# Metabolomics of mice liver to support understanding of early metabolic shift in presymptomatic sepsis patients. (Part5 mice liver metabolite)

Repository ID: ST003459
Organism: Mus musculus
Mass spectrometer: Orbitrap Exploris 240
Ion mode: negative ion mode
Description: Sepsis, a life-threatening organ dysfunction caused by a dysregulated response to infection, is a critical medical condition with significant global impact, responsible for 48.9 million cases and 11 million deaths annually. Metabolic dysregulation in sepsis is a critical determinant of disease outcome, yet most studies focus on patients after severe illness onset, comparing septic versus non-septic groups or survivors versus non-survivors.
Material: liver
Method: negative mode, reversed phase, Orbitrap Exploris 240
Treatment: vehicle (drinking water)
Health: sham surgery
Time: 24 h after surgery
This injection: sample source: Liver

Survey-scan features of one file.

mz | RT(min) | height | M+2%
332.958 | 4.61 | 1.3e5 | -
302.045 | 4.61 | 1.1e5 | -
331.036 | 4.61 | 1.1e5 | -
385.989 | 4.61 | 9.9e4 | -
383.990 | 4.61 | 9.6e4 | -
365.932 | 4.61 | 8.9e4 | -
410.975 | 4.61 | 7.5e4 | -
375.960 | 4.61 | 6.9e4 | -
311.050 | 4.61 | 6.8e4 | -
110.025 | 4.61 | 6.6e4 | -
244.059 | 4.61 | 6.3e4 | -
455.972 | 4.61 | 6.0e4 | -
487.908 | 4.61 | 5.5e4 | -
153.030 | 4.61 | 4.0e4 | -
478.889 | 4.61 | 3.5e4 | -
136.863 | 4.62 | 1.6e5 | -
407.898 | 4.62 | 1.2e5 | -
445.943 | 4.62 | 7.2e4 | -
437.967 | 4.62 | 6.0e4 | -
400.962 | 4.62 | 5.5e4 | -
392.930 | 4.62 | 4.9e4 | -
427.938 | 4.62 | 4.9e4 | -
633.841 | 4.62 | 3.4e4 | -
219.081 | 4.63 | 8.4e4 | -
128.878 | 4.65 | 1.2e5 | -
123.902 | 4.65 | 1.1e5 | -
440.038 | 4.67 | 3.9e4 | -
129.936 | 4.68 | 2.0e5 | -
123.902 | 4.68 | 1.4e5 | -
199.899 | 4.68 | 1.0e5 | -
153.913 | 4.68 | 9.6e4 | -
144.923 | 4.68 | 8.8e4 | -
236.930 | 4.68 | 8.8e4 | -
303.913 | 4.68 | 8.8e4 | -
173.926 | 4.68 | 8.6e4 | -
252.916 | 4.68 | 8.4e4 | -
133.907 | 4.68 | 7.6e4 | -
85.947 | 4.68 | 6.5e4 | -
275.919 | 4.68 | 6.5e4 | -
265.890 | 4.68 | 6.3e4 | -
91.912 | 4.68 | 6.0e4 | -
352.853 | 4.68 | 5.2e4 | -
285.853 | 4.68 | 4.8e4 | -
158.908 | 4.68 | 4.6e4 | -
295.882 | 4.68 | 3.8e4 | -
171.879 | 4.68 | 3.6e4 | -
496.790 | 4.69 | 3.8e4 | -
498.785 | 4.69 | 3.6e4 | -
231.871 | 4.71 | 1.0e5 | -
189.870 | 4.71 | 7.2e4 | -
476.776 | 4.71 | 3.8e4 | -
258.182 | 4.73 | 7.1e4 | -
161.045 | 4.74 | 9.9e4 | -
159.869 | 4.74 | 6.4e4 | -
453.786 | 4.74 | 6.2e4 | -
178.880 | 4.74 | 6.1e4 | -
328.828 | 4.74 | 5.9e4 | -
316.801 | 4.74 | 4.9e4 | -
484.789 | 4.74 | 4.1e4 | -
185.884 | 4.74 | 3.8e4 | -
556.720 | 4.74 | 3.7e4 | -
292.167 | 4.75 | 1.0e5 | -
193.877 | 4.75 | 8.1e4 | -
376.057 | 4.75 | 4.7e4 | -
187.109 | 4.75 | 4.6e4 | -
160.893 | 4.75 | 3.8e4 | -
199.805 | 4.76 | 6.0e4 | -
356.000 | 4.76 | 5.7e4 | -
366.028 | 4.76 | 4.5e4 | -
172.868 | 4.77 | 1.7e5 | -
197.890 | 4.78 | 9.8e4 | -
153.900 | 4.78 | 8.0e4 | -
149.887 | 4.78 | 5.9e4 | -
210.885 | 4.78 | 4.7e4 | -
298.835 | 4.78 | 3.3e4 | -
301.131 | 4.80 | 5.0e4 | -
397.994 | 4.80 | 3.9e4 | -
212.882 | 4.80 | 3.7e4 | -
436.969 | 4.81 | 7.7e4 | -
461.909 | 4.81 | 7.4e4 | -
137.036 | 4.81 | 3.4e4 | -
248.904 | 4.82 | 7.9e4 | -
286.189 | 4.83 | 7.3e4 | -
267.848 | 4.83 | 4.1e4 | -
238.858 | 4.84 | 8.7e4 | -
248.887 | 4.84 | 7.4e4 | -
163.929 | 4.84 | 4.2e4 | -
161.850 | 4.88 | 2.1e5 | -
238.875 | 4.88 | 1.2e5 | -
223.902 | 4.88 | 1.0e5 | -
133.907 | 4.88 | 8.2e4 | -
123.878 | 4.88 | 8.0e4 | -
283.856 | 4.88 | 7.0e4 | -
165.844 | 4.88 | 6.7e4 | -
213.915 | 4.88 | 6.0e4 | -
230.843 | 4.88 | 5.7e4 | -
242.887 | 4.88 | 5.5e4 | -
240.872 | 4.88 | 5.0e4 | -
141.913 | 4.88 | 4.5e4 | -
309.856 | 4.88 | 3.6e4 | -
209.834 | 4.89 | 1.7e5 | -
211.918 | 4.89 | 1.6e5 | -
148.879 | 4.89 | 9.6e4 | -
293.885 | 4.89 | 9.5e4 | -
122.894 | 4.89 | 4.6e4 | -
169.907 | 4.89 | 4.5e4 | -
224.895 | 4.89 | 3.4e4 | -
242.852 | 4.89 | 3.3e4 | -
376.066 | 4.90 | 6.3e4 | -
259.816 | 4.90 | 4.1e4 | -
203.886 | 4.90 | 3.2e4 | -
257.819 | 4.92 | 9.1e4 | -
223.840 | 4.92 | 3.5e4 | -
227.067 | 4.93 | 1.4e5 | -
341.060 | 4.93 | 1.1e5 | -
162.042 | 4.93 | 5.4e4 | -
371.990 | 4.94 | 2.0e5 | -
353.929 | 4.94 | 1.7e5 | -
219.863 | 4.94 | 1.4e5 | -
255.822 | 4.94 | 9.8e4 | -
167.928 | 4.94 | 9.8e4 | -
363.958 | 4.94 | 9.4e4 | -
227.905 | 4.94 | 5.9e4 | 74
285.853 | 4.94 | 4.4e4 | -
210.879 | 4.94 | 4.1e4 | -
169.925 | 4.94 | 4.0e4 | -
163.847 | 4.95 | 2.0e5 | -
129.867 | 4.95 | 1.3e5 | -
187.873 | 4.95 | 1.2e5 | -
197.808 | 4.95 | 1.1e5 | -
195.811 | 4.95 | 9.5e4 | -
228.846 | 4.95 | 8.6e4 | -
213.873 | 4.95 | 8.6e4 | -
201.889 | 4.95 | 6.7e4 | -
143.884 | 4.95 | 5.3e4 | -
157.899 | 4.95 | 3.7e4 | -
157.863 | 4.95 | 3.6e4 | -
119.908 | 4.95 | 3.4e4 | -
221.842 | 4.96 | 1.7e5 | -
170.833 | 4.96 | 1.1e5 | -
265.851 | 4.96 | 6.7e4 | -
307.856 | 4.98 | 1.5e5 | -
511.793 | 4.99 | 9.2e4 | -
521.774 | 4.99 | 4.2e4 | -
234.924 | 4.99 | 3.4e4 | -
476.093 | 5.00 | 1.7e5 | -
138.907 | 5.00 | 7.3e4 | -
656.715 | 5.00 | 6.9e4 | -
653.156 | 5.00 | 5.0e4 | -
98.907 | 5.00 | 4.5e4 | -
279.906 | 5.00 | 3.9e4 | -
233.861 | 5.00 | 3.4e4 | -
136.910 | 5.01 | 2.1e5 | -
128.878 | 5.01 | 1.5e5 | -
326.830 | 5.01 | 1.5e5 | -
182.897 | 5.01 | 8.8e4 | -
465.787 | 5.01 | 7.8e4 | -
336.018 | 5.01 | 5.7e4 | -
325.990 | 5.01 | 5.3e4 | -
297.827 | 5.01 | 4.7e4 | -
207.919 | 5.01 | 4.4e4 | -
554.720 | 5.01 | 4.3e4 | -
203.906 | 5.01 | 4.1e4 | -
335.862 | 5.01 | 3.9e4 | -
611.718 | 5.01 | 3.5e4 | -
286.189 | 5.02 | 7.4e4 | -
427.915 | 5.05 | 1.2e5 | -
429.912 | 5.05 | 1.2e5 | -
402.974 | 5.05 | 8.0e4 | -
397.031 | 5.05 | 5.6e4 | -
466.923 | 5.05 | 4.3e4 | -
389.943 | 5.05 | 3.8e4 | -
135.032 | 5.06 | 2.1e5 | -
557.137 | 5.06 | 1.9e5 | -
162.982 | 5.06 | 1.8e5 | -
335.061 | 5.06 | 1.7e5 | -
588.066 | 5.06 | 1.7e5 | -
635.079 | 5.06 | 1.6e5 | -
320.173 | 5.06 | 1.4e5 | -
326.057 | 5.06 | 1.4e5 | -
431.063 | 5.06 | 1.3e5 | -
366.998 | 5.06 | 1.3e5 | -
232.932 | 5.06 | 1.2e5 | -
188.941 | 5.06 | 1.1e5 | -
383.042 | 5.06 | 1.0e5 | -
512.929 | 5.06 | 9.5e4 | 33
145.051 | 5.06 | 8.9e4 | -
339.838 | 5.06 | 8.2e4 | -
625.049 | 5.06 | 7.9e4 | -
229.937 | 5.06 | 7.2e4 | -
657.061 | 5.06 | 7.0e4 | -
408.002 | 5.06 | 6.9e4 | -
624.043 | 5.06 | 5.8e4 | -
135.029 | 5.06 | 5.6e4 | -
179.981 | 5.06 | 5.6e4 | -
205.035 | 5.06 | 5.2e4 | -
157.931 | 5.06 | 5.2e4 | -
143.952 | 5.06 | 4.8e4 | -
185.947 | 5.06 | 4.5e4 | -
110.976 | 5.06 | 4.2e4 | -
355.047 | 5.06 | 3.8e4 | -
411.008 | 5.06 | 3.8e4 | -
454.007 | 5.06 | 3.5e4 | -
203.087 | 5.06 | 3.5e4 | -
256.955 | 5.07 | 1.2e5 | -
511.921 | 5.07 | 4.1e4 | -
341.835 | 5.07 | 4.0e4 | -
431.909 | 5.07 | 3.9e4 | -
459.996 | 5.08 | 8.0e4 | -
395.932 | 5.08 | 5.9e4 | -
434.986 | 5.08 | 4.6e4 | -
480.991 | 5.08 | 4.1e4 | -
461.979 | 5.08 | 3.7e4 | -
469.955 | 5.08 | 3.6e4 | -
625.161 | 5.09 | 2.0e5 | -
267.098 | 5.10 | 7.0e4 | -
133.906 | 5.10 | 4.1e4 | -
220.065 | 5.11 | 8.1e4 | -
247.962 | 5.11 | 3.4e4 | -
187.109 | 5.12 | 1.4e5 | -
257.914 | 5.12 | 7.6e4 | -
229.902 | 5.12 | 3.9e4 | -
325.989 | 5.14 | 5.1e4 | -
237.934 | 5.14 | 4.7e4 | -
227.905 | 5.14 | 4.5e4 | -
199.899 | 5.15 | 9.3e4 | -
223.902 | 5.15 | 9.0e4 | -
133.907 | 5.15 | 8.1e4 | -
213.873 | 5.15 | 7.4e4 | -
465.787 | 5.15 | 6.8e4 | -
275.919 | 5.15 | 4.6e4 | -
289.934 | 5.15 | 3.4e4 | -
498.785 | 5.15 | 3.3e4 | -
283.856 | 5.16 | 6.9e4 | -
536.113 | 5.16 | 5.2e4 | -
344.076 | 5.17 | 6.5e4 | -
203.886 | 5.17 | 4.6e4 | -
375.943 | 5.18 | 1.3e5 | -
138.056 | 5.20 | 1.4e5 | -
251.104 | 5.20 | 1.4e5 | -
385.972 | 5.20 | 1.3e5 | -
396.001 | 5.20 | 1.0e5 | -
377.940 | 5.20 | 7.6e4 | -
482.790 | 5.20 | 6.2e4 | -
328.828 | 5.20 | 6.0e4 | -
316.940 | 5.20 | 5.1e4 | -
306.911 | 5.20 | 4.6e4 | -
210.885 | 5.20 | 4.6e4 | -
298.835 | 5.20 | 3.3e4 | -
293.885 | 5.22 | 7.6e4 | -
153.913 | 5.22 | 7.1e4 | -
143.884 | 5.22 | 5.0e4 | -
185.884 | 5.22 | 4.3e4 | -
285.853 | 5.22 | 4.2e4 | -
122.894 | 5.22 | 3.8e4 | -
163.847 | 5.23 | 1.9e5 | -
209.834 | 5.23 | 1.5e5 | -
187.873 | 5.23 | 1.0e5 | -
189.870 | 5.23 | 7.6e4 | -
308.125 | 5.23 | 7.1e4 | -
91.912 | 5.23 | 5.8e4 | -
230.843 | 5.23 | 5.6e4 | -
240.872 | 5.23 | 5.2e4 | -
242.888 | 5.23 | 5.0e4 | -
199.805 | 5.23 | 5.0e4 | -
259.816 | 5.23 | 4.9e4 | -
145.881 | 5.23 | 3.3e4 | -
307.856 | 5.24 | 1.4e5 | -
375.843 | 5.24 | 3.3e4 | -
821.907 | 5.25 | 5.4e4 | -
275.880 | 5.25 | 5.3e4 | -
349.836 | 5.25 | 3.4e4 | -
219.863 | 5.27 | 1.3e5 | -
129.867 | 5.27 | 1.1e5 | -
123.878 | 5.27 | 6.6e4 | -
453.786 | 5.27 | 5.8e4 | -
521.774 | 5.27 | 4.3e4 | -
100.934 | 5.28 | 1.9e5 | -
197.808 | 5.28 | 1.2e5 | -
195.811 | 5.28 | 8.5e4 | -
228.846 | 5.28 | 8.2e4 | -
173.926 | 5.28 | 7.2e4 | -
265.890 | 5.28 | 4.2e4 | -
210.879 | 5.28 | 3.4e4 | -
161.850 | 5.29 | 1.8e5 | -
238.875 | 5.29 | 1.3e5 | -
248.904 | 5.29 | 8.0e4 | -
511.793 | 5.29 | 8.0e4 | -
656.715 | 5.29 | 6.8e4 | -
252.916 | 5.29 | 6.1e4 | -
303.913 | 5.29 | 6.1e4 | -
279.906 | 5.29 | 5.5e4 | -
157.899 | 5.29 | 5.0e4 | -
169.925 | 5.29 | 4.5e4 | -
185.875 | 5.29 | 3.9e4 | -
150.877 | 5.29 | 3.6e4 | -
496.790 | 5.29 | 3.4e4 | -
220.909 | 5.29 | 3.4e4 | -
233.096 | 5.32 | 1.3e5 | -
357.961 | 5.32 | 6.2e4 | -
340.005 | 5.32 | 4.3e4 | -
359.958 | 5.32 | 4.1e4 | -
318.798 | 5.32 | 4.0e4 | -
372.964 | 5.34 | 1.6e5 | -
482.918 | 5.34 | 1.5e5 | -
151.027 | 5.34 | 9.1e4 | -
527.916 | 5.34 | 5.5e4 | -
450.982 | 5.34 | 4.8e4 | -
627.841 | 5.34 | 4.7e4 | -
380.967 | 5.34 | 3.4e4 | -
567.144 | 5.35 | 2.2e5 | -
351.056 | 5.35 | 1.2e5 | -
295.093 | 5.35 | 8.1e4 | -
445.907 | 5.35 | 6.3e4 | -
443.910 | 5.35 | 6.3e4 | -
430.940 | 5.35 | 4.5e4 | -
131.035 | 5.36 | 9.5e4 | -
309.109 | 5.36 | 8.3e4 | -
292.130 | 5.36 | 7.5e4 | -
228.960 | 5.36 | 3.7e4 | -
210.950 | 5.37 | 4.9e4 | -
183.848 | 5.38 | 1.7e5 | -
326.830 | 5.38 | 1.7e5 | -
238.858 | 5.38 | 1.2e5 | -
197.890 | 5.38 | 9.8e4 | -
153.900 | 5.38 | 9.5e4 | -
193.877 | 5.38 | 9.4e4 | -
248.887 | 5.38 | 8.2e4 | -
240.855 | 5.38 | 6.8e4 | -
312.095 | 5.38 | 5.7e4 | -
242.852 | 5.38 | 4.3e4 | -
210.867 | 5.38 | 3.7e4 | -
335.065 | 5.40 | 1.6e5 | -
466.817 | 5.40 | 3.8e4 | -
404.846 | 5.40 | 3.5e4 | -
172.830 | 5.41 | 8.3e4 | -
338.859 | 5.41 | 7.9e4 | -
320.886 | 5.41 | 7.7e4 | -
246.965 | 5.42 | 4.6e4 | -
297.827 | 5.42 | 4.5e4 | -
223.840 | 5.42 | 3.8e4 | -
144.067 | 5.43 | 7.9e4 | -
316.801 | 5.43 | 6.2e4 | -
554.720 | 5.43 | 4.7e4 | -
484.789 | 5.43 | 3.9e4 | -
472.834 | 5.43 | 3.2e4 | -
221.842 | 5.44 | 1.9e5 | -
265.119 | 5.44 | 1.6e5 | -
167.928 | 5.44 | 1.3e5 | -
257.819 | 5.44 | 9.5e4 | -
265.851 | 5.44 | 7.2e4 | -
242.888 | 5.44 | 5.5e4 | -
243.890 | 5.44 | 5.2e4 | -
233.861 | 5.44 | 4.9e4 | -
224.895 | 5.44 | 4.9e4 | -
234.924 | 5.44 | 4.6e4 | -
185.875 | 5.44 | 3.6e4 | -
316.188 | 5.45 | 7.4e4 | -
267.848 | 5.45 | 5.4e4 | -
235.858 | 5.45 | 3.4e4 | -
279.099 | 5.47 | 6.8e4 | -
349.836 | 5.47 | 3.9e4 | -
161.850 | 5.48 | 2.0e5 | -
163.847 | 5.48 | 2.0e5 | -
209.834 | 5.48 | 1.6e5 | -
129.867 | 5.48 | 1.3e5 | -
197.808 | 5.48 | 1.1e5 | -
255.822 | 5.48 | 1.0e5 | -
148.879 | 5.48 | 1.0e5 | -
228.846 | 5.48 | 9.8e4 | -
187.873 | 5.48 | 9.4e4 | -
201.889 | 5.48 | 9.4e4 | -
195.811 | 5.48 | 9.3e4 | -
293.885 | 5.48 | 8.0e4 | -
203.886 | 5.48 | 7.6e4 | -
123.878 | 5.48 | 7.3e4 | -
133.907 | 5.48 | 7.2e4 | -
213.915 | 5.48 | 7.2e4 | -
189.870 | 5.48 | 6.9e4 | -
199.805 | 5.48 | 6.9e4 | -
165.844 | 5.48 | 6.8e4 | -
283.856 | 5.48 | 6.2e4 | -
230.843 | 5.48 | 6.0e4 | -
279.905 | 5.48 | 5.5e4 | -
656.715 | 5.48 | 5.4e4 | -
157.899 | 5.48 | 5.3e4 | -
533.774 | 5.48 | 3.6e4 | -
171.879 | 5.48 | 3.5e4 | -
218.817 | 5.48 | 3.3e4 | -
158.908 | 5.50 | 6.5e4 | -
363.050 | 5.51 | 1.9e5 | -
229.937 | 5.51 | 9.2e4 | -
309.984 | 5.51 | 9.0e4 | -
548.133 | 5.51 | 8.3e4 | -
638.916 | 5.51 | 7.6e4 | -
473.988 | 5.51 | 6.2e4 | -
175.942 | 5.51 | 5.7e4 | -
626.148 | 5.51 | 4.5e4 | -
493.994 | 5.51 | 3.7e4 | -
326.060 | 5.52 | 2.1e5 | -
